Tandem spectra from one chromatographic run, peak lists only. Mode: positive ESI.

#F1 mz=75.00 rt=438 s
72.0788 <83>
70.0631 <51>
69.0425 <328>
67.0506 <30>
65.0348 <33>
61.0320 <146>
60.0808 <135>
60.0469 <153>
59.0501 <999>
55.0527 <79>
53.0381 <71>
53.0008 <104>
51.0223 <41>

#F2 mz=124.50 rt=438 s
121.0296 <142>
119.0906 <125>
118.0874 <999>
117.0720 <79>
116.0710 <71>
114.0647 <68>
109.0103 <62>
108.0776 <66>
107.0752 <101>
103.0531 <90>
95.0882 <92>
93.0596 <116>
91.0542 <150>
86.0674 <67>
85.0667 <65>
84.0440 <78>
79.0528 <107>
77.0400 <159>
73.0653 <233>
72.0823 <120>
70.0664 <97>
69.0698 <71>
67.0547 <77>
65.0390 <143>
61.0343 <89>
59.0731 <219>
59.0502 <322>
58.0657 <675>

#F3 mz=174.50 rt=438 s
170.0928 <129>
166.0528 <135>
163.1210 <181>
163.0389 <234>
162.1131 <522>
161.0965 <161>
158.0959 <151>
157.0967 <202>
151.1090 <189>
150.0994 <137>
149.0230 <688>
145.0570 <134>
138.0659 <999>
137.0948 <131>
135.0428 <356>
133.0639 <160>
128.0617 <146>
118.0847 <212>
111.0794 <133>
110.0705 <195>
107.0819 <131>
105.0679 <209>
93.0695 <145>
89.0584 <140>
84.9594 <134>
81.0717 <134>
73.0649 <189>
69.0687 <147>

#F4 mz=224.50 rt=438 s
222.1121 <96>
220.1783 <160>
205.1580 <382>
205.0891 <107>
203.1365 <108>
188.0699 <301>
187.0960 <377>
177.1258 <110>
177.0556 <129>
170.0588 <101>
165.0554 <169>
159.0675 <204>
149.0210 <441>
147.0774 <131>
146.0564 <174>
145.0983 <97>
143.0755 <118>
134.0577 <181>
131.0845 <119>
130.0603 <131>
129.0690 <163>
121.0263 <101>
118.0632 <107>
93.0689 <169>
91.0522 <174>
85.0273 <999>
59.0584 <94>
57.0687 <112>

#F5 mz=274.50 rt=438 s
271.1752 <33>
270.2758 <31>
266.1202 <44>
265.1169 <254>
248.0918 <106>
247.1068 <59>
219.1141 <31>
205.0840 <74>
161.0939 <44>
150.0240 <136>
149.0222 <991>
147.0749 <146>
137.0871 <33>
136.0742 <144>
131.0515 <92>
130.0486 <999>
129.0644 <112>
121.0270 <39>
91.0530 <158>
84.0431 <176>

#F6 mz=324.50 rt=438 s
322.2101 <144>
321.1330 <185>
319.1836 <107>
318.1920 <92>
317.1167 <129>
316.2146 <107>
311.1567 <80>
310.0810 <87>
309.0857 <266>
307.1577 <122>
305.1546 <141>
305.0801 <134>
304.2022 <224>
304.0803 <199>
303.1374 <105>
303.0767 <999>
301.1320 <161>
283.1792 <94>
265.1201 <148>
247.1187 <75>
245.0910 <81>
195.1268 <75>
177.1129 <88>
164.0717 <85>
133.0856 <406>
131.0732 <108>
130.0528 <161>
89.0609 <186>

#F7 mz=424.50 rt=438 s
412.2251 <49>
412.1877 <30>
411.2156 <300>
410.1894 <319>
409.1833 <999>
407.1902 <91>
404.1967 <63>
402.2339 <110>
386.2115 <53>
385.2083 <205>
133.0857 <73>
103.0394 <50>
89.0596 <57>
87.0443 <35>

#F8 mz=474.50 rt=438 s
472.2668 <139>
469.1989 <356>
465.1696 <150>
464.2938 <271>
464.1418 <152>
463.2905 <999>
463.1542 <276>
461.2663 <132>
461.1191 <146>
457.2254 <184>
451.1710 <239>
446.1183 <147>
445.2730 <318>
445.1168 <590>
431.0875 <144>
429.0895 <319>
343.0153 <165>
342.0195 <248>
341.0156 <652>
324.9842 <160>
281.0483 <240>
221.0846 <181>
207.0297 <173>
195.1117 <179>
175.0946 <135>
147.0645 <276>
133.0856 <142>
73.0462 <135>

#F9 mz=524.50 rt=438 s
520.2982 <225>
520.1454 <244>
519.3100 <326>
519.1400 <293>
518.2806 <288>
517.2875 <860>
515.2830 <887>
513.2468 <481>
512.2161 <179>
511.2044 <286>
509.2017 <267>
507.2823 <200>
506.2845 <383>
505.2888 <289>
504.2705 <262>
503.2549 <314>
503.1077 <444>
502.2555 <333>
501.2457 <999>
463.2945 <213>
415.0356 <181>
299.0590 <171>
287.0979 <251>
282.0532 <344>
281.0515 <968>
221.0860 <224>
147.0644 <242>
133.0852 <192>

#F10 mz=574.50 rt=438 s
572.3444 <467>
571.2353 <505>
570.2313 <198>
569.2282 <798>
568.3473 <132>
567.2152 <213>
566.2904 <112>
565.1936 <105>
564.3176 <251>
563.3286 <118>
562.3173 <376>
561.3105 <999>
558.2652 <130>
557.3490 <117>
557.2581 <427>
556.3420 <149>
556.2450 <266>
555.2426 <878>
554.2401 <188>
553.2426 <451>
551.8533 <123>
545.2403 <109>
499.2382 <108>
341.0252 <125>
325.0584 <149>
287.1034 <229>
177.1118 <112>
133.0852 <144>

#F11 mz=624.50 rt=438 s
622.3243 <59>
620.3161 <72>
619.2975 <64>
618.3823 <150>
617.3759 <348>
616.3717 <999>
615.2500 <212>
614.3381 <95>
614.2540 <158>
613.2520 <465>
613.1819 <51>
612.3160 <386>
612.1832 <183>
611.3075 <84>
611.1945 <273>
610.3226 <128>
610.1882 <336>
609.2024 <55>
608.3182 <101>
607.3080 <55>
606.2971 <145>
605.2440 <52>
601.2424 <142>
598.3548 <62>
589.2914 <78>
586.3649 <61>
356.0756 <72>
355.0716 <185>

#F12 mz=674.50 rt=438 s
672.3417 <733>
671.3535 <256>
671.2455 <158>
670.3751 <212>
670.3250 <235>
669.3381 <181>
668.3570 <252>
662.4091 <73>
660.3999 <76>
659.3368 <102>
659.2759 <154>
658.3585 <99>
657.3657 <326>
657.2665 <192>
656.3641 <778>
656.2693 <82>
655.3174 <463>
654.3347 <999>
653.2499 <88>
652.3347 <235>
651.3068 <70>
639.3624 <107>
638.3458 <77>
617.3702 <111>
616.3745 <171>
598.3547 <109>
429.0842 <143>
341.0247 <118>

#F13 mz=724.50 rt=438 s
722.4003 <401>
721.3729 <999>
720.3937 <250>
719.3140 <479>
717.3042 <503>
716.2834 <297>
715.4559 <296>
715.2695 <310>
714.3151 <227>
713.3675 <547>
710.4310 <341>
709.4348 <741>
708.3129 <329>
707.2477 <239>
706.3816 <294>
705.3875 <545>
703.3338 <385>
703.2782 <384>
701.2745 <316>
664.3697 <495>
656.4044 <230>
643.4005 <259>
642.3901 <650>
638.3679 <279>
625.3849 <298>
539.3337 <317>
341.0245 <394>
325.0576 <261>

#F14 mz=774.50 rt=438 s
771.3938 <69>
770.4012 <110>
769.4244 <271>
768.4320 <436>
767.4262 <999>
766.3960 <424>
765.3998 <924>
764.3356 <70>
763.3497 <94>
761.2697 <63>
760.2938 <59>
758.2277 <97>
757.4669 <58>
756.4581 <50>
756.3911 <72>
755.4248 <59>
755.2656 <50>
754.4301 <59>
754.3874 <93>
753.4039 <247>
752.3858 <50>
751.4177 <157>
750.4233 <195>
743.4352 <100>
741.4411 <52>
728.4371 <93>
727.4422 <245>
341.0302 <61>

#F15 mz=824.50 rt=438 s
822.4724 <354>
821.3406 <207>
820.4618 <502>
819.5266 <236>
819.4243 <208>
819.3214 <251>
818.4883 <429>
818.3950 <208>
816.4183 <325>
813.3705 <223>
810.4442 <309>
809.3870 <369>
807.4130 <515>
806.5106 <235>
806.4403 <485>
806.3106 <206>
805.4434 <309>
805.3395 <632>
804.3702 <440>
803.5411 <351>
803.3580 <999>
802.3894 <265>
800.9847 <262>
749.4331 <366>
728.4471 <237>
727.4399 <223>
409.1823 <208>
341.0301 <317>

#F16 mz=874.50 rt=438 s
872.4492 <92>
871.4036 <108>
868.5036 <167>
868.3696 <87>
867.4520 <140>
866.4326 <210>
865.4850 <129>
865.4078 <146>
865.2720 <107>
864.4695 <308>
863.4224 <118>
862.5042 <130>
861.5026 <360>
860.4846 <999>
859.5326 <119>
856.5336 <102>
855.5013 <182>
854.4964 <311>
853.4976 <166>
852.4880 <279>
851.4728 <203>
850.4694 <107>
840.4828 <165>
839.5124 <181>
838.5113 <223>
836.4875 <96>
807.5168 <93>
341.0370 <102>

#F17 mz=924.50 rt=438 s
922.4207 <261>
921.9838 <334>
920.5036 <290>
917.5432 <231>
916.2205 <289>
915.5153 <289>
914.4231 <262>
912.4753 <375>
911.4210 <232>
910.4948 <174>
910.4467 <347>
910.2511 <291>
909.4824 <275>
909.2921 <230>
908.4798 <506>
907.4969 <361>
907.3182 <259>
906.4738 <999>
906.2468 <346>
905.4842 <696>
904.5090 <217>
903.2459 <172>
902.4905 <174>
902.4249 <245>
884.4603 <157>
880.2581 <271>
860.4710 <254>
341.0302 <248>

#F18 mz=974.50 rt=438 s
972.5978 <999>
972.5373 <948>
971.5517 <778>
966.4305 <483>
966.3113 <192>
964.5054 <336>
963.6440 <336>
963.5166 <703>
962.7149 <192>
962.5012 <266>
962.1691 <192>
961.8562 <363>
961.5359 <604>
959.5676 <290>
958.6957 <814>
958.4628 <265>
958.4064 <217>
956.4265 <676>
955.5052 <574>
954.4935 <191>
953.5104 <192>
952.5671 <361>
951.4520 <336>
950.8898 <382>
947.5352 <360>
341.0323 <446>

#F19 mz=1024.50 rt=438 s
1024.5005 <682>
1022.5176 <782>
1021.5504 <391>
1021.4122 <358>
1019.5467 <587>
1019.4526 <523>
1018.1478 <392>
1017.9261 <389>
1017.6656 <652>
1017.5354 <359>
1014.6232 <909>
1013.6221 <486>
1009.9919 <456>
1009.7945 <326>
1008.8379 <586>
1008.5473 <456>
1006.5493 <936>
1006.4856 <420>
1005.5580 <999>
1005.4111 <455>
1004.5988 <355>
1004.5497 <419>
1003.5810 <388>
1003.5170 <999>
1002.5249 <806>
1000.5097 <908>
341.0295 <938>
325.0560 <586>

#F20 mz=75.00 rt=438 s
72.0826 <66>
70.0653 <61>
70.0469 <38>
69.0453 <293>
61.0347 <131>
60.0839 <30>
60.0485 <109>
59.0509 <999>
58.8681 <39>
58.0289 <35>
57.0348 <75>
55.0569 <75>
53.0391 <49>
53.0030 <163>
50.0155 <31>

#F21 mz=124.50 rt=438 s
121.0302 <155>
120.0795 <99>
119.0916 <113>
118.0873 <984>
117.0676 <99>
116.0680 <107>
109.0773 <86>
109.0125 <164>
107.0770 <178>
105.0687 <92>
93.0571 <163>
91.0556 <180>
90.0594 <97>
84.0452 <104>
81.0715 <102>
79.0548 <174>
77.0371 <226>
73.0658 <286>
72.0820 <177>
71.0521 <105>
70.0659 <118>
67.0533 <131>
65.0398 <397>
59.0725 <251>
59.0498 <374>
58.0658 <999>
56.0516 <97>
55.0548 <177>

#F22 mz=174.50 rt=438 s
170.0900 <123>
163.1140 <144>
163.0386 <181>
162.1115 <463>
159.1093 <119>
157.0967 <201>
149.0220 <412>
139.0690 <143>
138.0642 <999>
135.0408 <435>
133.0623 <142>
130.0811 <120>
129.0673 <157>
127.0498 <123>
123.0418 <185>
120.0799 <132>
118.0781 <158>
115.0532 <168>
110.0701 <195>
107.0456 <135>
103.0440 <144>
95.0847 <138>
93.0681 <151>
91.0531 <189>
77.0377 <185>
70.0649 <174>
65.0386 <126>
55.0533 <138>

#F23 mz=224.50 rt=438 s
220.1845 <136>
219.1764 <112>
207.1703 <109>
205.1573 <532>
189.0718 <113>
188.0688 <180>
187.0980 <317>
183.1034 <145>
165.0532 <158>
159.0680 <140>
151.0799 <125>
149.0214 <539>
146.0576 <113>
136.0696 <117>
134.0589 <176>
133.0986 <124>
130.0648 <148>
129.0665 <155>
119.0837 <127>
118.0635 <200>
117.0620 <115>
105.0698 <114>
93.0689 <154>
91.0523 <262>
85.0271 <999>
79.0536 <114>
77.0375 <145>
57.0683 <112>

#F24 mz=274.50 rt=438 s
270.0751 <40>
266.1210 <45>
265.1199 <258>
261.1250 <31>
249.0949 <30>
248.0914 <116>
247.1089 <84>
205.0857 <73>
150.0260 <105>
149.0238 <775>
147.0766 <162>
136.0769 <171>
131.0527 <93>
130.0507 <999>
129.0667 <111>
121.0273 <32>
91.0539 <149>
84.0443 <194>

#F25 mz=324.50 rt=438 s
322.2168 <100>
321.1275 <84>
319.1505 <136>
317.2105 <81>
317.1266 <105>
316.2112 <125>
312.1859 <67>
311.1659 <104>
309.0850 <339>
305.0781 <175>
304.2071 <100>
304.0791 <129>
303.0761 <999>
301.1418 <74>
297.1600 <86>
290.1890 <82>
283.1785 <92>
265.1213 <151>
251.0042 <68>
207.1343 <68>
199.1706 <95>
197.9281 <89>
177.1132 <96>
174.9928 <68>
133.0862 <226>
131.0681 <86>
130.0503 <206>
89.0603 <97>

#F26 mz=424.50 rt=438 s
412.2220 <93>
411.2064 <673>
410.1904 <553>
409.1831 <999>
407.1888 <111>
404.1945 <79>
403.2423 <38>
402.2345 <171>
386.2112 <65>
385.2070 <256>
367.1917 <40>
177.1125 <37>
133.0852 <64>
103.0392 <51>
89.0601 <51>
87.0433 <31>

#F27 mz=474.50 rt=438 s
472.2696 <198>
470.2113 <129>
469.2036 <307>
465.1802 <197>
464.2950 <297>
463.2916 <999>
463.1550 <287>
462.2796 <191>
461.2721 <135>
460.2494 <141>
459.2653 <219>
458.2534 <130>
457.2229 <129>
455.2428 <136>
453.2389 <234>
451.1743 <268>
446.2800 <144>
446.1216 <165>
445.2718 <517>
445.1200 <627>
444.2276 <135>
429.0847 <330>
342.0141 <148>
341.0205 <544>
295.1013 <163>
221.0837 <146>
147.0633 <180>
133.0855 <130>

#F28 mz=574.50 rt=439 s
572.3406 <440>
571.2405 <516>
570.2779 <181>
570.2263 <131>
569.2237 <870>
568.3600 <137>
567.2240 <161>
566.3143 <208>
564.3019 <349>
562.3119 <241>
561.3107 <925>
560.3103 <173>
559.2878 <238>
558.2654 <222>
557.3542 <123>
557.2614 <488>
556.3481 <274>
556.2464 <287>
555.2407 <999>
554.2253 <216>
553.2375 <692>
551.2155 <135>
545.2556 <146>
325.0577 <141>
309.0811 <128>
303.0736 <127>
287.1001 <473>
133.0842 <205>

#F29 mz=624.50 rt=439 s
622.3320 <127>
620.2764 <73>
619.3140 <96>
619.2582 <69>
618.3792 <114>
617.3688 <428>
616.3717 <999>
616.2553 <79>
615.2601 <251>
614.3488 <108>
614.2591 <136>
613.2507 <669>
612.3146 <366>
612.1873 <140>
611.2631 <76>
611.1857 <274>
610.3160 <159>
610.1823 <386>
608.3380 <162>
606.3022 <108>
605.3359 <87>
601.2634 <196>
598.3536 <93>
586.3628 <87>
531.3318 <107>
356.0668 <81>
355.0705 <214>
325.0590 <74>

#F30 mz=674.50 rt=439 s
672.3322 <692>
671.3474 <338>
670.3614 <529>
668.3519 <201>
667.3768 <68>
667.2411 <63>
666.3403 <78>
664.3336 <92>
661.3151 <70>
661.2671 <63>
660.3032 <85>
659.2777 <279>
658.3117 <100>
657.3710 <318>
657.2655 <185>
656.3571 <862>
655.3391 <344>
654.3378 <999>
654.2491 <65>
653.3535 <99>
652.3563 <114>
638.3461 <78>
633.3422 <98>
616.3696 <114>
598.3505 <66>
429.0828 <111>
341.0253 <121>
325.0559 <68>

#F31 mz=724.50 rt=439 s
722.3116 <357>
721.6335 <320>
721.4102 <311>
721.3627 <747>
719.2919 <506>
718.2878 <321>
717.2930 <529>
716.4227 <298>
715.4296 <563>
714.3487 <387>
712.3562 <434>
710.3621 <743>
709.4274 <844>
708.3278 <455>
707.4033 <559>
706.4412 <318>
706.3698 <318>
705.3847 <842>
705.2912 <581>
703.3002 <999>
702.3358 <307>
697.4283 <339>
644.3674 <369>
642.3884 <629>
341.0345 <380>

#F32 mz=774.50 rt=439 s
770.4150 <88>
769.4233 <180>
769.2931 <55>
768.4336 <455>
767.4249 <999>
766.4090 <326>
765.4017 <621>
764.4213 <63>
763.4370 <67>
762.3481 <52>
761.3481 <90>
759.2151 <67>
758.2253 <57>
757.4828 <64>
756.4630 <67>
755.3970 <58>
754.4219 <45>
754.3617 <55>
753.4133 <138>
753.3235 <48>
752.3842 <59>
751.4216 <189>
750.4315 <185>
744.4424 <50>
743.4338 <101>
728.4370 <84>
727.4338 <260>
341.0256 <47>

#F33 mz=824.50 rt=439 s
821.3304 <856>
820.4545 <376>
819.3276 <787>
818.4103 <530>
817.5066 <580>
817.3271 <325>
816.4454 <702>
816.2807 <478>
814.4025 <581>
813.4350 <305>
812.4445 <408>
811.4371 <768>
809.4303 <850>
808.5001 <460>
808.4055 <475>
807.3790 <409>
806.5114 <407>
806.3054 <338>
805.3665 <596>
804.5089 <356>
804.3453 <508>
803.3516 <999>
801.3856 <472>
800.4232 <745>
767.4354 <282>
739.4513 <323>
727.4272 <517>
341.0272 <664>

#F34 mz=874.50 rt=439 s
872.3836 <62>
869.3941 <162>
867.5145 <62>
867.4238 <119>
866.4601 <213>
865.4877 <213>
864.4897 <232>
863.4934 <120>
863.4431 <54>
863.3322 <54>
862.4833 <197>
862.3209 <69>
861.4892 <506>
860.4886 <999>
859.5289 <78>
857.3712 <65>
857.1945 <54>
856.4421 <58>
855.3773 <112>
855.1321 <69>
854.5114 <212>
853.5051 <54>
852.4748 <146>
851.4592 <250>
850.4488 <65>
838.5014 <122>
836.4928 <167>
341.0295 <109>

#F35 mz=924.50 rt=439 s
922.5008 <383>
922.0118 <647>
921.5053 <344>
920.4915 <372>
919.5850 <289>
917.9881 <330>
917.4935 <300>
915.4589 <247>
912.5692 <739>
912.3900 <245>
911.4514 <451>
910.4617 <670>
909.4772 <618>
909.3749 <562>
909.2318 <272>
908.4810 <684>
907.5074 <408>
906.4859 <903>
906.2718 <298>
905.4839 <999>
905.2827 <325>
903.5261 <298>
902.6009 <299>
902.4799 <383>
900.4425 <284>
343.0413 <328>
341.0302 <567>
325.0536 <262>

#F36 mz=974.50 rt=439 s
972.6245 <278>
972.5690 <679>
972.5222 <400>
972.4143 <250>
971.5706 <999>
969.5275 <249>
967.5673 <376>
967.4662 <249>
966.1445 <249>
965.5759 <547>
965.4642 <302>
964.5289 <501>
963.5356 <575>
962.5513 <201>
961.9088 <248>
961.5419 <524>
960.5241 <397>
959.5315 <698>
958.5479 <496>
955.5508 <748>
955.4024 <297>
954.5470 <346>
953.3954 <346>
952.4713 <296>
951.5583 <296>
950.5079 <471>
918.4446 <437>
341.0273 <387>

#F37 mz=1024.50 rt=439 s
1021.5481 <382>
1019.5988 <242>
1019.5457 <608>
1018.5339 <295>
1018.1678 <260>
1017.6632 <551>
1016.9065 <172>
1016.5982 <536>
1014.5474 <294>
1014.4635 <206>
1012.5718 <242>
1012.4440 <172>
1010.5396 <171>
1009.4106 <411>
1007.5037 <532>
1006.5623 <173>
1006.5148 <259>
1005.5568 <999>
1005.2720 <207>
1004.5878 <708>
1003.6324 <224>
1003.5733 <654>
1003.4879 <239>
1002.5361 <378>
1002.4346 <205>
1001.4755 <241>
1000.8211 <307>
341.0304 <292>

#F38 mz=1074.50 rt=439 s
1072.8409 <306>
1072.5840 <229>
1070.3307 <229>
1069.1066 <305>
1068.1879 <229>
1067.9664 <229>
1066.4808 <229>
1065.5264 <576>
1063.9043 <380>
1063.6371 <304>
1063.5099 <456>
1062.6354 <228>
1061.5793 <608>
1060.5811 <532>
1057.6284 <609>
1057.5156 <228>
1056.3403 <682>
1055.5330 <229>
1055.3307 <227>
1055.1239 <534>
1054.9363 <455>
1054.5177 <606>
1053.3635 <757>
1052.4303 <801>
1051.4453 <343>
1020.4990 <224>
948.4918 <287>
341.0365 <999>

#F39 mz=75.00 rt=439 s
72.0814 <35>
72.0426 <31>
69.0461 <300>
61.0312 <219>
60.0823 <70>
60.0494 <66>
59.0504 <999>
58.8724 <50>
57.0353 <39>
56.0495 <31>
55.0562 <59>
54.0379 <31>
53.0402 <61>
53.0030 <123>

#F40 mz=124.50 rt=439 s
121.0855 <107>
121.0276 <214>
119.0888 <73>
118.0855 <999>
116.0689 <72>
115.0679 <57>
114.0902 <75>
109.0657 <87>
109.0105 <129>
108.0824 <125>
106.0645 <79>
91.0548 <112>
86.0614 <59>
85.0606 <67>
84.0432 <131>
81.0689 <127>
79.0542 <167>
77.0386 <128>
73.0645 <278>
72.0787 <140>
71.0474 <68>
70.0646 <104>
65.0385 <264>
61.0324 <52>
59.0715 <240>
59.0485 <361>
58.0650 <578>
55.0539 <97>

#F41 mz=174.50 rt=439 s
169.1370 <209>
167.0865 <170>
163.1187 <271>
163.0405 <272>
162.1126 <999>
161.0997 <147>
160.1021 <145>
157.0953 <347>
156.0861 <197>
149.0234 <939>
148.0412 <177>
143.1197 <208>
138.0668 <983>
135.1073 <317>
135.0449 <490>
129.0636 <222>
125.0986 <190>
120.0837 <150>
110.0709 <179>
107.0493 <167>
97.0643 <181>
93.0658 <283>
91.0556 <218>
84.9594 <173>
73.0646 <229>
70.0653 <205>
69.0707 <198>
65.0398 <179>

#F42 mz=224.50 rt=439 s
222.1135 <193>
220.1832 <267>
219.1756 <150>
217.1047 <249>
214.0923 <185>
207.1729 <146>
206.1634 <147>
205.1582 <638>
203.0527 <205>
189.0607 <150>
188.0702 <371>
187.0941 <266>
177.0558 <337>
170.0613 <140>
165.0571 <181>
159.0628 <302>
149.0237 <713>
146.0614 <140>
145.1041 <160>
140.9983 <144>
136.0759 <227>
134.0608 <297>
130.0588 <166>
121.0636 <146>
93.0703 <139>
91.0530 <142>
85.0272 <999>
59.0570 <141>

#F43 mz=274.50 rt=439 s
266.1213 <34>
265.1190 <177>
248.0940 <82>
247.1093 <40>
205.0867 <32>
150.0269 <72>
149.0241 <596>
147.0773 <119>
136.0762 <144>
131.0523 <97>
130.0501 <999>
129.0655 <101>
121.0283 <33>
91.0534 <219>
85.0460 <31>
84.0438 <278>
83.0596 <37>

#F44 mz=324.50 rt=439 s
322.2056 <107>
321.1273 <303>
318.1906 <99>
317.1168 <169>
311.0756 <124>
310.0849 <121>
309.0832 <396>
308.1928 <88>
305.1393 <146>
305.0795 <189>
304.1946 <172>
304.0795 <270>
303.0739 <999>
302.1464 <95>
301.1384 <182>
291.1801 <108>
290.1867 <307>
287.1451 <87>
279.1429 <90>
265.1208 <252>
197.0840 <101>
188.0717 <94>
177.1067 <99>
152.0703 <85>
133.0882 <274>
130.0489 <203>
89.0599 <78>
59.0589 <112>

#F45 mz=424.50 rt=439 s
412.2205 <42>
411.2122 <285>
410.1906 <273>
409.1828 <999>
407.1886 <96>
404.1948 <63>
402.2338 <96>
386.2127 <41>
385.2075 <191>
367.2007 <38>
177.1108 <35>
133.0858 <78>
103.0388 <72>
89.0592 <74>
87.0440 <43>

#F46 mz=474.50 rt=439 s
472.2680 <393>
469.2074 <399>
467.2462 <153>
465.1704 <161>
464.2935 <301>
463.2889 <999>
463.1590 <247>
462.2762 <288>
461.2761 <158>
459.2451 <192>
457.2320 <160>
455.2483 <317>
453.2301 <216>
451.1831 <263>
447.1224 <164>
446.1163 <379>
445.2749 <438>
445.1177 <511>
430.0912 <233>
429.0895 <404>
369.1187 <195>
343.0193 <270>
342.0215 <222>
341.0196 <837>
281.0501 <179>
221.0849 <220>
147.0639 <234>
133.0863 <194>

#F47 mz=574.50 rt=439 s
572.3432 <450>
572.2401 <222>
571.2411 <422>
570.2582 <252>
569.2864 <273>
569.2282 <574>
567.2181 <314>
565.3043 <206>
564.3005 <318>
563.3071 <237>
562.3099 <373>
561.3130 <999>
560.3081 <195>
559.3016 <192>
559.2499 <175>
558.2659 <271>
557.2563 <694>
556.3466 <229>
556.2475 <301>
555.2452 <809>
554.2349 <205>
553.2462 <456>
551.2163 <146>
485.2679 <144>
325.0538 <185>
309.0862 <161>
287.0980 <379>
133.0849 <242>

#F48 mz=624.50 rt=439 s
622.3282 <145>
619.2927 <102>
617.3674 <415>
616.3679 <999>
615.2581 <268>
614.3517 <202>
614.2632 <155>
613.3212 <189>
613.2510 <578>
612.3204 <465>
612.1876 <165>
611.2531 <82>
611.1757 <298>
610.3132 <221>
610.1805 <460>
609.3431 <88>
608.3254 <135>
606.2971 <118>
602.2690 <103>
601.2728 <161>
598.3511 <134>
586.3630 <119>
553.2827 <104>
531.3126 <113>
356.0723 <128>
355.0699 <282>
341.0233 <90>
221.0852 <109>

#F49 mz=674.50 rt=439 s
672.3380 <822>
671.3806 <107>
671.3134 <123>
671.2515 <96>
670.3629 <818>
669.3331 <115>
668.3434 <320>
667.3437 <98>
666.3427 <84>
664.3041 <119>
663.3658 <103>
663.2236 <80>
659.3029 <286>
658.3547 <197>
657.3603 <441>
657.2678 <261>
656.3568 <920>
655.3286 <401>
654.3297 <999>
653.3660 <111>
652.3503 <329>
651.3015 <88>
638.3565 <82>
632.3756 <92>
616.3697 <191>
598.3460 <87>
429.0824 <152>
341.0259 <140>

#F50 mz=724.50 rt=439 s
722.3690 <415>
721.3839 <523>
719.2964 <484>
717.2941 <661>
716.3723 <651>
715.4341 <390>
715.3139 <319>
713.2479 <447>
712.3596 <603>
710.4288 <354>
710.3759 <506>
709.4275 <932>
709.3304 <318>
708.3975 <410>
707.3773 <401>
706.3841 <399>
705.4062 <635>
705.3229 <399>
703.3192 <798>
701.2980 <760>
684.4091 <428>
683.4106 <393>
664.3759 <320>
643.3921 <392>
642.3883 <999>
624.3741 <440>
557.3428 <385>
341.0345 <605>

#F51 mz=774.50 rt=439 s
769.4328 <139>
768.4355 <433>
767.4302 <999>
766.4031 <408>
765.4105 <650>
762.2148 <34>
761.2952 <31>
760.2210 <68>
759.3432 <64>
759.2305 <37>
758.2220 <83>
757.4444 <39>
756.4570 <62>
755.4059 <85>
754.4023 <80>
753.4089 <129>
752.4289 <45>
752.3714 <32>
751.4149 <159>
750.4207 <181>
749.4412 <44>
743.4406 <40>
729.4310 <31>
728.4519 <51>
727.4401 <151>
665.3827 <32>
341.0312 <35>

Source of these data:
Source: Homo sapiens
Acquired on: TripleTOF 5600+
Study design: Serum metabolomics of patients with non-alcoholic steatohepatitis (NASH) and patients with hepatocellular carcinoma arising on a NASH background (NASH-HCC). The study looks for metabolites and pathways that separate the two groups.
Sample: clinical group: NASH with hepatocellular carcinoma; method: SWATH positive mode; material: serum
Project: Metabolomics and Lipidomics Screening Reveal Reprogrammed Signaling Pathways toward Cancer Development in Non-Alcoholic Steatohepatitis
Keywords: NASH, HCC, Cancer, Metabolomics
Repository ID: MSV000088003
